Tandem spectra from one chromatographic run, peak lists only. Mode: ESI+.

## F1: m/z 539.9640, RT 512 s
173.153 : 999
269.718 : 518
115.111 : 506
537.578 : 366
233.173 : 275
214.156 : 248
231.199 : 248
272.190 : 234
289.233 : 220
299.246 : 212
536.571 : 201
243.175 : 193
301.217 : 190
117.090 : 184
175.133 : 160
232.197 : 149
357.292 : 140
212.179 : 138

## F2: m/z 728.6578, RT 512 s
337.104 : 999
711.564 : 765
227.135 : 393
413.264 : 361
195.214 : 297
726.587 : 297
133.085 : 287
341.341 : 287
283.283 : 276
338.110 : 276
120.093 : 255
454.279 : 255
609.512 : 255
199.089 : 244
433.506 : 244
701.221 : 244
214.166 : 234
397.301 : 234

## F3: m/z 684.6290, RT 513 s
668.539 : 999
667.534 : 978
339.108 : 443
365.125 : 394
416.257 : 288
309.190 : 260
386.372 : 253
649.466 : 253
133.085 : 239
177.116 : 239
353.210 : 239
366.128 : 239
221.139 : 218
298.729 : 218
367.139 : 204
681.535 : 204
328.214 : 197
161.099 : 183

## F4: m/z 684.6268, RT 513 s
667.535 : 999
668.535 : 861
133.086 : 384
669.537 : 328
365.138 : 318
416.261 : 318
366.139 : 297
338.109 : 266
221.142 : 256
681.570 : 256
117.092 : 225
367.152 : 220
407.373 : 215
155.108 : 200
385.365 : 184
337.109 : 179
415.254 : 164
229.023 : 159

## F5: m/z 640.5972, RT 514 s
623.509 : 999
624.510 : 294
221.141 : 279
133.084 : 260
265.160 : 201
371.229 : 201
309.278 : 171
365.141 : 171
161.115 : 162
177.110 : 157
638.545 : 147
341.340 : 142
200.115 : 132
306.222 : 122
606.493 : 117
623.571 : 117
636.645 : 117
131.085 : 113

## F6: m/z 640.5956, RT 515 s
623.510 : 999
624.507 : 538
303.189 : 234
423.361 : 215
309.283 : 211
133.085 : 169
625.520 : 154
353.212 : 142
638.599 : 138
293.204 : 134
221.140 : 131
291.220 : 131
338.100 : 127
371.233 : 123
228.130 : 111
337.102 : 111
637.292 : 111
395.303 : 108

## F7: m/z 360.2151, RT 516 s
163.076 : 999
105.034 : 427
164.078 : 139
106.039 : 59

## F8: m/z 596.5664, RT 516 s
579.480 : 999
580.486 : 489
133.087 : 195
177.112 : 170
327.197 : 170
341.342 : 145
581.485 : 122
491.426 : 91
135.098 : 81
141.112 : 81
385.371 : 77
123.079 : 70
221.134 : 70
386.368 : 68
578.515 : 64
592.869 : 58
184.892 : 56
560.428 : 54

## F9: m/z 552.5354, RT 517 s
535.458 : 999
536.459 : 471
283.176 : 190
177.112 : 177
537.466 : 158
265.167 : 126
133.085 : 117
341.346 : 85
342.345 : 79
173.161 : 57
550.610 : 57
135.103 : 55
284.175 : 53
488.331 : 51
536.923 : 51
209.135 : 49
231.194 : 49
115.125 : 47

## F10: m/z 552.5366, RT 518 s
535.458 : 999
536.460 : 346
341.337 : 176
385.365 : 137
177.115 : 135
537.467 : 95
283.176 : 87
178.115 : 82
133.086 : 70
284.182 : 63
297.312 : 58
195.121 : 57
151.097 : 53
447.405 : 53
253.297 : 52
117.094 : 43
131.085 : 43
529.420 : 43

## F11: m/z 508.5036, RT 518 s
491.430 : 999
177.112 : 270
239.148 : 255
492.433 : 225
133.086 : 168
193.120 : 115
125.132 : 109
283.176 : 101
181.204 : 98
221.140 : 90
343.333 : 84
493.426 : 84
494.448 : 84
297.307 : 81
341.335 : 76
135.041 : 73
181.124 : 73
200.070 : 73

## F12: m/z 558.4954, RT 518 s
521.422 : 999
556.451 : 953
295.227 : 604
321.231 : 581
180.148 : 558
347.150 : 534
147.116 : 511
309.232 : 511
335.276 : 511
429.372 : 511
93.072 : 488
129.055 : 488
145.104 : 488
97.064 : 465
337.091 : 465
158.108 : 441
243.948 : 441
227.158 : 418

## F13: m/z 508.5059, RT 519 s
491.431 : 999
492.433 : 421
239.149 : 218
133.085 : 106
493.431 : 103
341.339 : 101
177.114 : 77
297.313 : 61
385.368 : 56
342.337 : 44
403.375 : 40

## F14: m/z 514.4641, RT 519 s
209.116 : 999
283.270 : 595
101.057 : 571
466.355 : 571
237.152 : 547
481.247 : 547
511.095 : 547
195.142 : 523
119.084 : 500
236.206 : 500
352.370 : 500
109.100 : 476
271.197 : 476
201.080 : 452
215.139 : 452
485.220 : 452
512.391 : 452

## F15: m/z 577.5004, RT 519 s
568.931 : 999
569.433 : 488
337.104 : 455
569.939 : 342
365.144 : 320
261.110 : 309
115.112 : 269
232.195 : 247
173.151 : 241
327.762 : 236
233.171 : 219
385.805 : 208
571.906 : 196
270.713 : 174
574.496 : 174
301.211 : 163
575.434 : 163
117.094 : 157

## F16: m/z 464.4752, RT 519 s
447.403 : 999
448.406 : 234
195.123 : 227
341.341 : 121
133.089 : 112
449.409 : 80
177.114 : 52
255.267 : 52
197.225 : 48
161.105 : 41
279.152 : 41
342.343 : 41
139.150 : 40

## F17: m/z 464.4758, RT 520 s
447.405 : 999
195.122 : 408
448.405 : 291
133.085 : 208
177.110 : 127
313.307 : 100
196.124 : 61
197.227 : 58
341.341 : 55
117.090 : 50
111.118 : 47
449.404 : 47
141.163 : 43

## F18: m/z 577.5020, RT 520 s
568.932 : 999
569.437 : 349
571.401 : 294
337.103 : 286
569.939 : 229
173.154 : 214
117.091 : 188
115.113 : 183
365.132 : 154
571.919 : 154
261.109 : 152
536.579 : 140
233.170 : 132
231.196 : 125
330.244 : 118
366.149 : 108
116.116 : 106
347.279 : 106

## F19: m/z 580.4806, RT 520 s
577.948 : 999
577.446 : 722
578.451 : 556
569.434 : 478
568.930 : 430
569.940 : 354
571.407 : 284
571.909 : 253
173.153 : 236
578.955 : 216
233.172 : 177
115.112 : 164
269.720 : 122
572.409 : 116
299.244 : 113
231.198 : 92
174.154 : 85
359.254 : 85

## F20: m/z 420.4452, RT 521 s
403.377 : 999
151.096 : 620
404.377 : 242
152.098 : 174
337.105 : 159
341.335 : 159
133.087 : 151
339.311 : 106
127.146 : 95
112.116 : 91
99.007 : 83
119.089 : 83
145.054 : 83
197.227 : 83
111.118 : 79
251.046 : 79
403.273 : 79
255.212 : 76

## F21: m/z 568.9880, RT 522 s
173.152 : 999
115.112 : 700
330.236 : 385
298.740 : 350
269.720 : 342
214.152 : 288
234.175 : 268
243.174 : 264
231.193 : 260
327.762 : 245
117.091 : 233
233.174 : 202
272.193 : 198
289.239 : 194
291.216 : 190
301.213 : 179
330.733 : 167
386.309 : 163

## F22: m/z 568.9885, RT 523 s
173.153 : 999
231.194 : 764
270.217 : 572
117.091 : 503
298.738 : 470
269.715 : 437
115.111 : 331
214.154 : 331
301.725 : 284
233.174 : 278
175.131 : 271
272.195 : 265
291.223 : 261
347.279 : 225
241.199 : 205
289.238 : 205
232.196 : 185
444.345 : 179

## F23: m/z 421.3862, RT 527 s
217.158 : 999
218.159 : 397
337.107 : 374
403.338 : 280
217.196 : 251
243.179 : 228
191.178 : 222
121.102 : 210
338.109 : 204
404.338 : 204
119.082 : 193
203.177 : 169
240.185 : 158
127.151 : 152
143.090 : 152
137.133 : 146
199.150 : 146
216.185 : 146

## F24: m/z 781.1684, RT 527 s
365.140 : 999
173.152 : 560
337.104 : 406
283.261 : 382
778.685 : 341
779.541 : 325
422.354 : 317
441.282 : 317
778.555 : 317
233.176 : 309
725.528 : 276
187.154 : 252
463.355 : 244
298.749 : 227
521.373 : 219
335.145 : 211
366.138 : 211
311.186 : 203

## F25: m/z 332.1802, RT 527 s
149.060 : 999
105.035 : 249
150.064 : 139
106.033 : 44

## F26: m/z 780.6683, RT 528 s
365.136 : 999
115.074 : 477
337.102 : 452
117.091 : 324
778.675 : 324
173.152 : 306
772.091 : 280
115.110 : 261
465.371 : 255
777.554 : 255
777.621 : 255
175.131 : 242
283.263 : 242
778.567 : 242
244.194 : 197
778.520 : 197
366.141 : 191
403.844 : 185

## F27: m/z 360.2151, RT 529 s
163.076 : 999
105.034 : 414
164.078 : 193
106.038 : 52

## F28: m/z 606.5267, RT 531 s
597.951 : 999
598.454 : 461
600.431 : 450
115.113 : 288
598.954 : 257
173.155 : 239
365.135 : 225
289.239 : 193
327.762 : 169
366.139 : 148
174.157 : 141
600.929 : 141
337.106 : 137
599.462 : 137
604.542 : 116
117.090 : 113
291.216 : 113
604.389 : 109

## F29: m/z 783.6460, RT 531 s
781.093 : 999
780.590 : 760
781.592 : 637
173.153 : 286
365.136 : 277
782.113 : 212
115.109 : 150
117.091 : 135
231.195 : 104
233.175 : 102
366.139 : 99
175.131 : 89
337.105 : 87
369.267 : 87
338.111 : 72
781.522 : 70
773.080 : 68
778.907 : 68

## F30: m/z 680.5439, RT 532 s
365.135 : 999
663.453 : 621
337.103 : 611
383.140 : 438
664.457 : 420
439.204 : 235
366.141 : 217
384.145 : 180
440.208 : 178
327.079 : 164
495.266 : 141
665.464 : 90
496.270 : 78
339.106 : 66
338.105 : 60
251.045 : 56
367.144 : 54
328.085 : 53

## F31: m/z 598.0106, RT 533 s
173.155 : 999
233.176 : 700
115.111 : 669
405.318 : 630
117.091 : 607
301.217 : 515
269.720 : 500
231.197 : 438
356.776 : 384
159.135 : 354
232.202 : 315
299.241 : 315
327.761 : 315
365.776 : 315
385.801 : 315
407.287 : 315
278.249 : 308
141.112 : 300

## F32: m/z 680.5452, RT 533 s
663.454 : 999
365.137 : 782
664.456 : 561
383.139 : 487
439.202 : 441
337.101 : 342
495.268 : 276
327.077 : 189
366.136 : 185
440.206 : 160
384.145 : 158
607.394 : 136
665.458 : 112
496.274 : 107
338.107 : 84
608.400 : 65
328.086 : 64
251.043 : 51

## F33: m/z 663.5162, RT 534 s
327.078 : 999
383.139 : 637
439.202 : 444
607.389 : 361
384.137 : 224
661.502 : 216
440.207 : 190
496.273 : 190
551.323 : 186
121.100 : 149
308.114 : 130
608.399 : 130
609.413 : 127
251.042 : 119
329.079 : 116
659.431 : 116
147.120 : 108
661.414 : 108

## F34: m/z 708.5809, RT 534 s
365.135 : 999
663.450 : 413
439.205 : 379
664.460 : 349
383.142 : 324
495.262 : 245
366.137 : 241
440.208 : 134
384.142 : 120
496.270 : 103
327.079 : 87
608.405 : 81
251.049 : 77
307.105 : 77
147.117 : 75
607.393 : 67
665.453 : 67
367.142 : 63

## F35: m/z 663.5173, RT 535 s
327.079 : 999
383.141 : 919
607.393 : 593
439.202 : 549
251.047 : 402
608.390 : 322
384.148 : 286
328.085 : 223
147.116 : 183
329.089 : 167
661.469 : 143
495.259 : 131
609.407 : 119
660.505 : 119
260.188 : 111
307.114 : 111
157.097 : 107
215.078 : 107

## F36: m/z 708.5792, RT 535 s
365.135 : 999
663.454 : 826
383.139 : 542
439.202 : 455
495.267 : 415
327.079 : 300
440.204 : 292
664.454 : 266
366.139 : 260
665.469 : 153
607.388 : 137
307.107 : 125
251.047 : 123
496.260 : 113
384.148 : 97
385.150 : 85
608.391 : 73
497.282 : 66

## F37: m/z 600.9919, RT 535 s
598.453 : 999
173.153 : 710
597.955 : 619
269.717 : 519
231.194 : 468
598.959 : 373
115.111 : 355
365.134 : 318
289.236 : 304
117.091 : 282
243.175 : 278
298.744 : 256
241.200 : 209
174.153 : 198
251.180 : 198
261.108 : 198
233.174 : 194
327.760 : 187

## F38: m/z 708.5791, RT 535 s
365.135 : 999
663.454 : 625
664.456 : 377
439.202 : 350
383.140 : 330
366.137 : 186
327.078 : 185
495.268 : 180
251.047 : 94
440.208 : 88
665.466 : 78
496.268 : 70
607.387 : 60
384.141 : 56
608.393 : 52
328.084 : 44

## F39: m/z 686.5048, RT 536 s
384.144 : 999
666.463 : 884
665.439 : 749
328.080 : 730
683.567 : 711
683.458 : 596
380.268 : 576
441.203 : 557
665.962 : 538
272.702 : 519
281.244 : 519
365.141 : 500
385.137 : 500
401.215 : 500
108.081 : 480
261.110 : 480
675.018 : 480
676.998 : 480

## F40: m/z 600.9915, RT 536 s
598.452 : 999
173.153 : 876
597.953 : 362
175.134 : 233
231.195 : 222
115.111 : 214
243.175 : 211
365.133 : 211
269.716 : 192
289.236 : 177
598.958 : 177
270.218 : 175
299.239 : 170
174.158 : 164
117.090 : 158
298.736 : 149
327.760 : 142
272.198 : 138

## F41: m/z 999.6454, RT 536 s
337.104 : 999
338.108 : 224
685.433 : 197
686.432 : 97

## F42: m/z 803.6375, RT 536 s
141.112 : 999
112.088 : 278
495.258 : 154
142.118 : 152
551.329 : 132
733.516 : 123
439.194 : 112
496.272 : 112
283.255 : 101
734.512 : 101
663.457 : 98
98.077 : 81
306.135 : 79
508.294 : 79
735.518 : 76
205.133 : 73
141.063 : 70
387.807 : 70

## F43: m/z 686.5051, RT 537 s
666.461 : 999
665.460 : 846
215.164 : 482
331.732 : 470
683.496 : 470
684.526 : 470
441.206 : 400
435.404 : 329
517.385 : 329
678.997 : 329
157.124 : 317
233.180 : 306
243.177 : 306
540.768 : 294
664.004 : 294
682.841 : 294
171.137 : 282
312.138 : 282

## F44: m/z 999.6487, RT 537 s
337.106 : 999
338.106 : 250
685.436 : 198
686.439 : 101

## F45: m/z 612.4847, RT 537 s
609.447 : 999
608.943 : 917
609.948 : 651
610.452 : 306
173.153 : 123
214.157 : 93
601.436 : 73
115.111 : 67
600.933 : 66
600.433 : 64
272.192 : 61
601.948 : 53
272.702 : 47
243.174 : 46
411.358 : 45
301.217 : 41

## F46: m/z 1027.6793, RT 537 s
365.136 : 999
366.137 : 282
685.434 : 129
367.137 : 62
686.444 : 56

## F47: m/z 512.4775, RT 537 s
211.131 : 999
212.139 : 228
193.125 : 145
105.070 : 138
151.116 : 126
243.945 : 110
99.046 : 106
155.145 : 102
213.134 : 98
107.085 : 94
113.062 : 94
142.075 : 94
340.913 : 94
129.055 : 90
136.124 : 90
283.183 : 90
93.068 : 87
135.825 : 87

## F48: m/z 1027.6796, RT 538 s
365.136 : 999
366.138 : 280
685.438 : 150
367.141 : 87
686.439 : 74
496.266 : 64
663.457 : 49

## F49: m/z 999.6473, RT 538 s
337.105 : 999
685.436 : 198
338.108 : 184
686.440 : 103
339.117 : 50

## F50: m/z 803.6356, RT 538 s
141.113 : 999
112.088 : 517
733.510 : 379
495.269 : 340
496.269 : 241
142.115 : 223
551.327 : 163
439.199 : 138
383.138 : 117
113.089 : 92
189.087 : 92
479.348 : 92
284.264 : 85
415.251 : 85
640.629 : 85
767.397 : 85
173.010 : 78
428.380 : 78

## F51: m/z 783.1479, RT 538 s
781.097 : 999
780.594 : 940
781.598 : 720
173.151 : 152
115.113 : 137
117.091 : 135
779.554 : 80
231.198 : 74
337.103 : 74
116.116 : 72
292.225 : 70
749.583 : 67
365.135 : 61
445.308 : 61
423.374 : 59
174.063 : 53
371.240 : 53
488.366 : 53

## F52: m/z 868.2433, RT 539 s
173.155 : 999
255.231 : 766
231.194 : 749
865.723 : 599
115.111 : 566
185.128 : 566
233.175 : 533
523.330 : 450
865.796 : 450
367.287 : 433
828.283 : 416
337.113 : 400
366.137 : 400
217.180 : 383
384.241 : 383
390.133 : 383
784.082 : 383
249.153 : 366

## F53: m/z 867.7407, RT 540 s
173.152 : 999
233.173 : 887
231.195 : 662
337.115 : 591
117.093 : 479
115.110 : 408
865.609 : 408
717.564 : 394
173.117 : 380
175.158 : 380
250.221 : 366
522.391 : 366
525.390 : 366
612.427 : 366
116.115 : 323
115.072 : 309
227.164 : 309
325.346 : 309

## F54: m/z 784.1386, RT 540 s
781.093 : 999
780.593 : 592
781.595 : 585
782.091 : 268
782.590 : 222
173.156 : 136
473.349 : 132
115.112 : 107
371.240 : 102
231.196 : 97
117.091 : 90
365.130 : 85
337.101 : 78
307.259 : 76
234.179 : 71
327.764 : 68
772.078 : 68
203.164 : 66

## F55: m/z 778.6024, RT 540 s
115.111 : 999
116.081 : 860
173.152 : 739
231.196 : 712
214.153 : 634
269.717 : 608
243.179 : 582
775.577 : 573
365.146 : 513
308.241 : 382
776.576 : 382
772.559 : 374
356.776 : 348
255.247 : 339
297.279 : 313
772.072 : 295
773.567 : 287
347.282 : 278

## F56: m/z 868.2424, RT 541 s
173.154 : 999
115.110 : 654
865.636 : 500
256.228 : 452
231.194 : 440
255.236 : 440
214.154 : 428
117.090 : 416
323.314 : 381
864.580 : 357
145.121 : 333
385.790 : 321
801.060 : 321
175.134 : 309
243.219 : 309
341.740 : 309
107.974 : 297
681.435 : 297

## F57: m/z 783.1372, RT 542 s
780.593 : 999
781.094 : 639
781.601 : 356
173.153 : 139
115.110 : 101
365.137 : 82
174.156 : 75
117.088 : 60
543.385 : 56
366.136 : 51
116.082 : 47
772.068 : 43
337.108 : 42
411.366 : 42
255.229 : 40

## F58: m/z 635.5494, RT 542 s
626.975 : 999
627.472 : 865
633.522 : 638
632.581 : 546
629.462 : 463
284.264 : 453
627.978 : 443
231.190 : 391
633.461 : 371
173.154 : 350
233.176 : 350
283.265 : 350
328.261 : 319
108.081 : 288
157.083 : 288
557.387 : 278
381.343 : 268
628.708 : 268

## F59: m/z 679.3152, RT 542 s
663.453 : 999
365.136 : 761
664.458 : 595
337.103 : 536
439.203 : 463
383.142 : 419
327.078 : 284
495.264 : 253
366.137 : 150
440.208 : 146
665.455 : 125
607.393 : 123
338.108 : 112
384.144 : 89
496.271 : 81
608.394 : 69
251.047 : 65
307.109 : 64

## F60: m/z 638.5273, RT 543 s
635.490 : 999
635.984 : 999
636.496 : 737
636.978 : 383
638.525 : 323
173.151 : 278
627.971 : 227
115.112 : 202
629.447 : 202
295.268 : 187
626.979 : 161
627.476 : 161
337.097 : 156
89.075 : 151
214.152 : 151
620.527 : 151
269.727 : 146
297.253 : 146

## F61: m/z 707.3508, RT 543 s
365.137 : 999
663.455 : 676
383.140 : 372
495.263 : 273
439.203 : 266
366.140 : 257
664.462 : 219
440.205 : 157
327.078 : 141
496.270 : 90
497.274 : 85
665.452 : 85
384.143 : 83
705.564 : 74
269.252 : 72
704.620 : 69
607.396 : 58
235.129 : 54

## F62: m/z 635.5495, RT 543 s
626.977 : 999
173.155 : 467
627.474 : 459
115.111 : 314
627.972 : 310
633.469 : 287
629.457 : 283
365.137 : 172
272.192 : 168
269.725 : 165
117.087 : 161
232.199 : 153
629.951 : 142
633.507 : 138
283.265 : 134
284.262 : 134
487.317 : 134
337.114 : 130

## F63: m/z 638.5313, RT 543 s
635.989 : 999
635.489 : 838
636.490 : 349
626.973 : 232
636.988 : 214
175.131 : 154
627.475 : 145
627.972 : 140
629.447 : 136
628.476 : 115
231.198 : 110
629.953 : 106
173.150 : 94
115.110 : 87
636.061 : 85
327.759 : 74
429.272 : 74
573.463 : 69

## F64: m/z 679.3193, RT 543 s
365.135 : 999
663.451 : 813
337.104 : 665
383.143 : 452
439.204 : 294
664.455 : 292
366.138 : 235
327.078 : 196
338.109 : 173
495.264 : 160
440.209 : 121
384.142 : 88
665.460 : 80
607.388 : 76
496.264 : 62
677.608 : 54
283.261 : 44
233.175 : 43

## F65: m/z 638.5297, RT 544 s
635.488 : 999
635.991 : 976
636.490 : 590
636.992 : 251
626.975 : 196
173.153 : 169
627.477 : 163
115.111 : 122
629.452 : 95
627.982 : 84
117.092 : 78
231.195 : 71
301.219 : 65
175.132 : 62
243.176 : 58
174.156 : 53
628.473 : 53
327.762 : 50

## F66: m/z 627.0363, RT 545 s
173.153 : 999
298.740 : 971
270.224 : 680
269.714 : 638
232.196 : 624
233.170 : 610
115.111 : 597
231.199 : 597
289.237 : 597
620.112 : 583
516.250 : 569
625.446 : 569
347.276 : 513
624.459 : 500
601.432 : 486
517.252 : 472
424.381 : 458
117.090 : 444

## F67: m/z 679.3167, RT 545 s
365.136 : 999
337.105 : 543
663.456 : 400
366.139 : 324
439.202 : 232
383.141 : 229
338.107 : 191
327.076 : 154
664.458 : 149
495.262 : 88
496.265 : 71
328.075 : 57
283.264 : 53
607.395 : 53
307.111 : 52
440.211 : 52
367.142 : 48
677.610 : 45

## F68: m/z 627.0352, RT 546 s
173.153 : 999
298.741 : 495
117.090 : 460
115.111 : 308
231.194 : 279
357.273 : 250
625.460 : 241
269.716 : 238
243.178 : 222
327.763 : 203
272.195 : 193
250.201 : 190
289.234 : 190
347.281 : 187
516.250 : 165
270.717 : 162
404.123 : 162
233.172 : 155

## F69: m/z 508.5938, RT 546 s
256.263 : 999
284.296 : 788
465.374 : 615
337.097 : 576
222.904 : 480
271.249 : 480
381.327 : 461
102.089 : 442
489.408 : 442
278.286 : 423
476.440 : 423
272.242 : 403
137.131 : 384
149.132 : 384
299.293 : 384
312.317 : 384
367.226 : 384
130.130 : 365

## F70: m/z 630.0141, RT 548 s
626.973 : 999
173.153 : 942
627.477 : 919
627.977 : 591
115.111 : 480
231.193 : 417
628.371 : 408
628.476 : 310
269.721 : 308
301.215 : 275
283.260 : 236
117.092 : 225
175.133 : 225
233.172 : 218
289.235 : 159
116.117 : 155
243.174 : 153
270.216 : 146

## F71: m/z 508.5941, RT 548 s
284.292 : 999
256.266 : 867
309.278 : 848
264.270 : 679
490.469 : 641
252.244 : 603
103.102 : 546
100.969 : 509
285.302 : 509
268.851 : 490
337.107 : 490
121.067 : 471
161.135 : 471
426.168 : 471
250.249 : 452
107.963 : 434
131.085 : 434
177.113 : 434

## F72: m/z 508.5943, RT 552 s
284.293 : 999
256.264 : 774
285.294 : 550
257.260 : 412
337.108 : 387
95.082 : 350
505.394 : 337
149.136 : 325
277.918 : 312
355.393 : 300
144.140 : 287
491.457 : 287
130.123 : 275
184.881 : 275
403.208 : 275
139.108 : 262
177.111 : 262
397.329 : 262

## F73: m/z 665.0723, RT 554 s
656.016 : 999
663.515 : 920
663.544 : 856
663.496 : 745
656.494 : 714
656.997 : 619
175.133 : 587
309.275 : 555
117.093 : 460
416.800 : 460
661.492 : 460
662.490 : 460
663.459 : 460
349.156 : 412
405.326 : 412
661.605 : 412
283.260 : 396
662.994 : 396

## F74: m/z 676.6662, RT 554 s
365.135 : 999
337.104 : 574
366.140 : 157
283.261 : 91
338.108 : 73

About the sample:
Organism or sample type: Homo sapiens
Acquired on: maXis
Run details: material: skin swab
Data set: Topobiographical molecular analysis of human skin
